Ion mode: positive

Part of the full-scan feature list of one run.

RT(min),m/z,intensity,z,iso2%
0.19,141.960,1.5e2,-,-
0.24,130.970,4.4e1,-,-
0.29,158.963,7.3e1,-,-
0.35,128.955,3.6e1,-,-
0.38,158.965,8.0e1,-,-
0.39,141.962,1.3e2,-,-
0.46,158.961,7.4e1,-,-
0.46,113.967,4.4e1,-,-
0.47,141.960,1.5e2,-,-
0.47,130.968,4.1e1,-,-
0.59,128.955,3.7e1,-,-
0.61,113.965,4.1e1,-,-
0.62,158.963,7.0e1,-,-
0.70,224.995,1.3e2,-,-
0.70,639.885,1.2e2,-,-
0.70,384.932,1.0e2,-,-
0.70,671.841,9.4e1,-,-
0.70,642.875,9.2e1,1,-
0.70,410.930,5.3e1,-,-
0.71,110.002,7.7e2,-,-
0.71,223.991,3.9e2,-,-
0.71,182.964,2.5e2,-,-
0.71,112.009,2.4e2,-,-
0.71,111.012,2.4e2,-,-
0.71,200.974,2.2e2,-,-
0.71,140.963,2.2e2,-,-
0.71,640.887,1.6e2,-,-
0.71,213.918,1.5e2,-,-
0.71,128.022,1.4e2,-,-
0.71,641.885,1.4e2,-,-
0.71,638.886,1.3e2,-,-
0.71,382.935,1.2e2,-,-
0.71,413.886,1.2e2,-,-
0.71,114.990,1.1e2,-,-
0.71,268.950,1.0e2,-,-
0.71,184.965,9.3e1,-,-
0.71,670.838,8.6e1,-,-
0.71,129.037,8.5e1,-,-
0.71,383.933,8.4e1,-,-
0.71,183.967,8.1e1,-,-
0.71,112.970,7.2e1,-,-
0.71,672.834,6.6e1,-,-
0.71,123.046,3.8e1,-,-
0.71,100.026,3.7e1,-,-
0.72,151.038,1.2e2,-,-
0.72,214.920,5.0e1,-,-
0.72,270.950,4.4e1,-,-
0.72,441.881,3.8e1,-,-
0.75,320.869,4.2e2,-,-
0.77,510.790,7.2e1,-,-
0.77,1198.467,5.2e1,-,-
0.77,1074.521,4.9e1,-,-
0.77,1199.453,4.8e1,-,-
0.77,594.744,3.9e1,-,-
0.78,526.760,3.7e2,-,-
0.78,528.757,1.7e2,-,-
0.78,878.588,1.3e2,-,-
0.78,778.649,1.1e2,-,-
0.78,948.571,1.1e2,-,-
0.78,696.682,9.0e1,-,-
0.78,1116.486,6.9e1,-,-
0.78,1082.501,6.6e1,-,-
0.78,1081.512,5.8e1,-,-
0.78,1115.490,5.0e1,-,-
0.78,1286.435,3.9e1,-,-
0.79,290.847,2.6e3,-,-
0.79,206.882,1.7e3,-,-
0.79,542.733,1.2e3,-,-
0.79,458.772,9.1e2,-,-
0.79,122.924,8.9e2,-,-
0.79,292.850,8.8e2,-,-
0.79,544.732,6.5e2,-,-
0.79,460.772,4.2e2,-,-
0.79,442.801,2.6e2,-,-
0.79,626.698,2.0e2,-,-
0.79,716.623,1.9e2,-,-
0.79,794.619,1.7e2,-,-
0.79,964.547,1.5e2,-,-
0.79,291.856,1.2e2,-,-
0.79,962.542,1.1e2,-,-
0.79,1032.531,9.4e1,-,-
0.79,864.609,9.4e1,-,-
0.79,190.915,9.4e1,-,-
0.79,784.606,9.0e1,-,-
0.79,1214.420,7.0e1,-,-
0.79,956.538,6.0e1,-,-
0.79,1209.456,3.8e1,-,-
0.80,208.887,5.1e2,-,-
0.80,124.925,2.1e2,-,-
0.80,294.848,1.2e2,-,-
0.80,882.585,5.8e1,-,-
0.80,954.555,5.4e1,1,-
0.80,1524.306,4.5e1,-,-
0.80,208.976,6.1e2,-,-
0.80,212.849,2.5e2,-,-
0.82,171.018,5.8e2,-,-
0.82,222.033,1.0e2,-,-
0.82,348.782,9.2e1,-,-
0.82,105.112,5.9e1,-,-
0.83,133.061,1.6e2,-,-
0.83,174.896,1.5e2,-,-
0.83,185.036,1.3e2,-,-
0.83,305.140,6.3e1,-,-
0.84,104.105,4.0e2,-,-
0.85,258.115,9.2e1,-,-
0.85,148.060,4.5e2,-,-
0.85,130.049,3.2e2,1,-
0.85,102.056,8.2e1,-,-
0.86,147.078,2.2e2,-,-
0.88,219.029,1.3e2,-,-
0.89,455.118,2.2e2,-,-
0.90,138.056,2.6e2,-,-
0.91,293.066,4.0e2,-,-
0.92,116.070,2.8e2,-,-
0.93,148.063,1.6e2,-,-
0.94,543.135,6.3e2,-,-
0.94,325.116,5.0e2,-,-
0.94,383.084,4.3e2,-,-
0.94,723.197,3.3e2,1,-
0.94,365.108,3.0e2,-,-
0.94,738.151,1.5e2,1,18
0.94,707.216,7.8e1,-,-
0.94,384.082,7.5e1,-,-
0.95,382.084,5.5e2,-,-
0.95,348.074,5.1e2,-,-
0.95,276.123,2.6e2,-,-
0.95,127.040,2.2e2,-,-
0.95,145.051,1.4e2,-,-
0.95,712.197,1.0e2,-,-
0.95,163.060,8.3e1,-,-
0.95,261.042,5.9e1,-,-
0.96,382.087,6.1e2,-,-
0.96,127.041,1.5e2,-,-
0.96,664.120,8.4e1,-,-
0.96,576.101,7.7e1,-,-
0.96,275.994,5.8e1,-,-
0.96,396.039,9.2e1,-,-
0.96,836.130,3.8e1,-,-
0.97,837.137,4.7e1,-,-
0.97,859.122,4.3e1,-,-
0.99,517.013,6.1e1,-,-
0.99,531.062,3.8e1,-,-
1.01,118.087,5.8e1,-,-
1.11,277.975,7.5e1,-,-
1.12,322.979,3.7e1,-,-
1.29,118.087,8.9e1,-,-
1.30,348.072,5.0e2,-,-
1.31,161.092,4.3e1,-,-
1.36,185.009,6.9e1,-,-
1.43,150.059,8.8e1,-,-
1.43,133.033,5.2e1,-,-
1.48,169.013,1.7e2,-,-
1.48,242.996,9.8e1,-,-
1.48,113.023,5.5e1,1,-
1.48,222.063,5.0e1,-,-
1.48,143.037,4.7e1,-,-
1.49,322.090,5.5e1,2,-
1.50,393.987,2.4e2,-,-
1.50,129.019,1.9e2,-,-
1.50,139.005,1.5e2,1,-
1.50,438.982,1.4e2,-,-
1.50,111.009,6.5e1,-,-
1.50,157.015,5.8e1,-,-
1.50,337.597,5.8e1,2,-
1.51,139.003,1.4e2,1,-
1.51,201.957,4.1e1,-,-
1.55,158.965,4.1e1,-,-
1.56,158.962,5.4e1,-,-
1.57,141.961,6.2e1,-,-
1.63,228.969,3.6e1,-,-
1.68,123.045,1.4e2,-,-
1.68,165.056,1.4e2,-,-
1.73,141.961,7.5e1,-,-
1.79,128.954,4.5e1,-,-
1.81,322.088,1.6e2,2,-
1.82,330.063,3.7e1,-,-
1.83,332.138,1.0e2,-,-
1.84,113.037,5.5e1,-,-
1.87,123.046,4.5e1,1,-
1.87,147.049,4.2e1,-,-
1.88,182.081,4.1e2,-,-
1.88,165.055,2.9e2,-,-
1.88,136.078,1.5e2,1,-
1.88,101.025,1.1e2,-,-
1.89,307.084,2.2e2,-,-
1.89,307.581,6.6e1,-,-
1.89,484.125,5.5e1,-,-
1.89,217.957,4.1e1,-,-
1.96,132.102,2.6e2,-,-
1.98,136.063,1.3e2,-,-
1.99,268.102,8.5e2,-,-
1.99,269.113,1.4e2,-,-
2.00,128.955,3.7e1,-,-
2.04,152.061,4.6e1,-,-
2.05,132.101,3.7e2,-,-
2.05,133.110,4.0e1,-,-
2.09,158.964,9.1e1,-,-
2.11,346.114,6.5e1,-,-
2.12,113.967,4.6e1,-,-
2.16,128.952,3.8e1,-,-
